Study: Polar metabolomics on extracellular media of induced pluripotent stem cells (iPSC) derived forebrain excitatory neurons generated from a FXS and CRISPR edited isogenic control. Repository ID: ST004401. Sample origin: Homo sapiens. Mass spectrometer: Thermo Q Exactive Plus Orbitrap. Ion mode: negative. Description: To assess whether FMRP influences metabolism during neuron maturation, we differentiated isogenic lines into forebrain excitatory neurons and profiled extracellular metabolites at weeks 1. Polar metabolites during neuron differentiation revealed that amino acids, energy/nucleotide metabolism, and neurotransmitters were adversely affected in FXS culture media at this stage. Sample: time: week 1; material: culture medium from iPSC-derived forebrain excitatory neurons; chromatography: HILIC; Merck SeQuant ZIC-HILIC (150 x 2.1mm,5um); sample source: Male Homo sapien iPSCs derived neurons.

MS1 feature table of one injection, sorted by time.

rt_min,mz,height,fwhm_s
6.46,256.121,3.2e4,7
6.48,255.133,2.8e5,13
6.48,117.020,1.4e5,7
6.48,98.035,7.2e4,19
6.48,112.050,4.8e4,33
6.48,262.029,4.8e4,15
6.48,126.019,4.4e4,7
6.48,151.039,4.4e4,33
6.48,126.030,4.3e4,9
6.48,238.085,4.1e4,6
6.48,174.041,4.0e4,23
6.48,72.008,3.5e4,14
6.48,327.160,3.3e4,16
6.48,235.084,3.0e4,6
6.50,116.065,1.3e5,9
6.50,339.200,7.8e4,66
6.50,215.056,7.0e4,29
6.50,141.066,6.3e4,19
6.50,185.154,4.2e4,14
6.50,134.972,3.4e4,7
6.50,234.041,3.1e4,9
6.53,116.067,2.7e5,7
6.53,186.113,2.4e5,44
6.53,311.169,1.2e5,67
6.53,156.063,8.8e4,13
6.53,190.039,6.0e4,7
6.53,208.934,5.4e4,16
6.53,94.037,4.6e4,27
6.53,117.077,4.4e4,7
6.53,96.968,4.3e4,11
6.53,497.173,2.6e5,4
6.53,238.095,2.4e5,3
6.53,235.121,2.2e5,73
6.53,468.130,1.9e5,4
6.53,239.087,1.2e5,3
6.53,411.058,7.8e4,4
6.53,398.088,5.4e4,6
6.53,232.925,5.2e4,36
6.53,448.180,4.3e4,6
6.53,376.153,3.6e4,6
